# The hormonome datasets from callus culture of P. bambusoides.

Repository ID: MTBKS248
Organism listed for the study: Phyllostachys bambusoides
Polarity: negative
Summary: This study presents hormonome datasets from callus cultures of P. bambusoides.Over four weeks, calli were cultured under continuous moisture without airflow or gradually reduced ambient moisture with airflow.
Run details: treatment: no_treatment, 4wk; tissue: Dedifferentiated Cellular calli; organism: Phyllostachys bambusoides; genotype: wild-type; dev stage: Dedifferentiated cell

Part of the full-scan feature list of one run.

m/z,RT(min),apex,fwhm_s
269.059,13.98,2.6e3,7
269.067,14.02,1.6e3,3
268.999,14.06,1.1e4,6
263.140,14.07,2.3e3,6
269.067,14.08,2.0e3,4
263.150,14.10,8.2e3,13
269.006,14.11,1.4e3,3
269.249,14.12,1.7e3,3
263.069,14.15,1.3e3,6
269.082,14.20,1.3e3,2
269.082,14.24,1.6e3,3
263.177,14.26,4.8e3,5
263.035,14.26,2.0e3,5
269.176,14.27,2.3e5,7
263.041,14.27,1.4e3,4
263.069,14.28,9.8e2,4
263.104,14.32,1.1e4,7
263.041,14.34,1.1e3,3
263.068,14.35,1.2e3,5
263.006,14.42,2.8e4,6
268.999,14.43,2.0e3,10
269.059,14.44,1.4e3,4
263.140,14.46,4.0e3,6
269.123,14.47,1.0e3,2
269.067,14.48,2.3e3,4
269.159,14.49,3.6e3,3
269.082,14.49,2.1e3,7
214.081,14.53,1.1e3,2
214.153,14.53,1.2e3,4
209.014,14.57,1.2e3,4
214.117,14.61,8.5e4,6
209.101,14.61,1.1e3,10
209.077,14.67,3.3e3,6
214.145,14.69,1.1e6,6
209.009,14.70,3.4e3,69
214.154,14.71,6.2e3,6
209.067,14.73,1.2e4,97
209.057,14.77,1.7e3,17
209.014,14.80,1.4e3,8
214.072,14.81,9.7e2,3
214.150,14.84,1.6e3,6
214.036,14.88,6.4e2,3
214.080,14.89,7.9e2,2
209.102,14.90,2.1e4,8
214.153,14.91,9.6e2,2
214.109,14.94,3.1e4,8
209.155,14.96,1.1e3,4
214.003,14.97,1.6e3,6
214.063,14.99,1.6e3,5
214.088,14.99,9.7e2,4
214.072,15.05,1.2e3,9
209.155,15.05,8.7e2,3
209.082,15.09,3.6e4,9
214.063,15.10,1.7e3,5
209.155,15.13,8.9e2,2
209.057,15.14,1.8e3,7
214.117,15.16,4.1e4,6
209.101,15.16,1.2e3,3
214.149,15.18,8.0e5,6
209.119,15.23,4.1e4,8
214.063,15.27,2.0e3,2
209.101,15.28,8.0e2,2
214.063,15.33,1.5e3,11
214.146,15.35,7.8e3,5
209.013,15.37,1.3e3,8
214.109,15.37,2.8e3,8
209.101,15.38,1.0e3,3
214.150,15.42,2.6e4,7
214.003,15.46,1.9e3,8
214.072,15.46,1.6e3,10
209.013,15.48,1.7e3,7
209.155,15.51,1.5e3,5
209.056,15.52,1.0e3,8
214.063,15.54,1.7e3,3
214.081,15.59,9.7e2,7
209.014,15.59,1.1e3,3
214.081,15.69,1.2e3,5
213.952,15.70,9.4e2,4
209.155,15.71,1.1e3,4
209.057,15.76,1.7e3,19
214.150,15.79,1.1e3,3
214.003,15.80,1.7e3,7
214.154,15.84,1.5e3,2
209.013,15.84,1.5e3,9
209.155,15.85,9.7e2,4
209.101,15.92,1.0e5,7
214.072,15.93,1.2e3,15
209.013,15.94,1.4e3,4
209.155,15.97,8.9e2,4
214.081,15.98,1.0e3,5
214.072,16.02,8.4e2,2
209.013,16.03,1.4e3,6
214.080,16.05,8.0e2,4
214.063,16.06,1.8e3,5
214.003,16.07,1.9e3,12
209.072,16.10,4.4e3,8
214.072,16.10,1.2e3,3
209.082,16.12,4.3e5,7
209.101,16.13,1.9e5,8
209.057,16.16,1.2e3,3
214.153,16.21,1.8e3,10
209.013,16.23,1.1e3,6
209.155,16.29,1.2e3,4
208.936,16.29,7.7e2,2
214.080,16.29,1.1e3,4
214.072,16.31,1.1e3,6
214.003,16.33,1.5e3,4
214.153,16.33,1.2e3,2
214.036,16.33,7.1e2,3
214.063,16.35,1.8e3,4
209.057,16.35,1.7e3,13
214.153,16.41,1.6e3,3
214.003,16.42,1.6e3,7
214.088,16.45,1.4e3,7
214.036,16.45,8.6e2,4
214.145,16.48,9.5e4,8
209.014,16.49,1.4e3,11
214.081,16.53,1.2e3,3
209.155,16.55,1.0e3,8
209.021,16.57,1.1e3,3
209.014,16.60,1.5e3,3
209.057,16.63,1.9e3,11
214.109,16.63,2.4e3,4
214.080,16.66,8.5e2,2
214.153,16.67,3.0e3,10
208.936,16.67,9.5e2,3
214.063,16.71,1.5e3,8
214.072,16.71,1.1e3,6
209.046,16.72,6.2e3,149
208.936,16.73,1.0e3,2
209.013,16.76,1.5e3,8
208.940,16.77,4.2e3,116
209.005,16.78,6.1e3,149
209.102,16.79,1.6e3,6
209.155,16.82,2.5e3,5
214.072,16.86,1.1e3,2
214.080,16.87,1.0e3,4
208.936,16.92,1.1e3,5
209.057,16.94,1.5e3,6
213.952,16.95,9.0e2,2
209.013,16.96,1.5e3,6
214.063,16.97,1.3e3,4
209.102,16.99,9.4e2,2
333.111,17.03,1.7e3,2
331.119,17.04,2.3e4,5
333.156,17.06,5.3e3,53
332.989,17.06,2.1e3,4
331.071,17.07,3.8e3,5
333.147,17.07,2.2e3,9
333.111,17.09,1.6e3,3
333.183,17.11,1.5e3,3
333.208,17.13,2.8e3,3
331.204,17.14,2.3e3,6
331.187,17.15,1.4e3,2
333.229,17.18,1.8e3,5
333.171,17.19,9.0e3,12
331.131,17.19,1.7e3,3
331.119,17.25,4.3e4,7
331.249,17.27,2.0e4,5
333.147,17.28,2.7e3,13
333.111,17.30,1.6e3,5
333.229,17.32,2.8e3,13
331.167,17.35,3.1e3,3
333.023,17.38,1.4e3,3
331.223,17.39,6.6e3,5
331.156,17.42,8.7e3,9
331.196,17.42,1.5e3,2
331.132,17.44,2.1e3,3
333.183,17.45,1.4e3,7
333.031,17.46,6.7e3,8
333.245,17.50,2.6e4,8
331.240,17.51,3.4e6,8
331.000,17.55,1.3e4,89
333.192,17.56,3.8e4,8
331.203,17.58,2.1e3,5
330.984,17.58,1.4e3,2
331.192,17.60,6.2e3,5
333.111,17.63,1.4e3,3
333.100,17.66,2.0e3,3
331.240,17.69,2.0e6,7
333.245,17.70,1.5e4,6
331.205,17.71,2.1e3,2
333.182,17.75,1.7e3,5
331.132,17.76,1.4e3,3
331.204,17.80,1.6e3,5
333.229,17.80,1.8e3,6
333.031,17.81,2.0e3,5
331.192,17.81,2.2e3,4
331.256,17.84,4.1e3,2
333.182,17.87,1.9e3,4
333.050,17.88,1.6e3,2
331.120,17.89,4.3e3,22
331.177,17.91,7.6e4,10
331.070,17.96,2.9e3,5
333.168,18.00,2.5e6,7
331.192,18.01,1.8e3,11
331.096,18.04,3.0e3,6
333.120,18.10,3.6e3,27
331.167,18.13,2.1e3,9
331.140,18.17,1.3e4,16
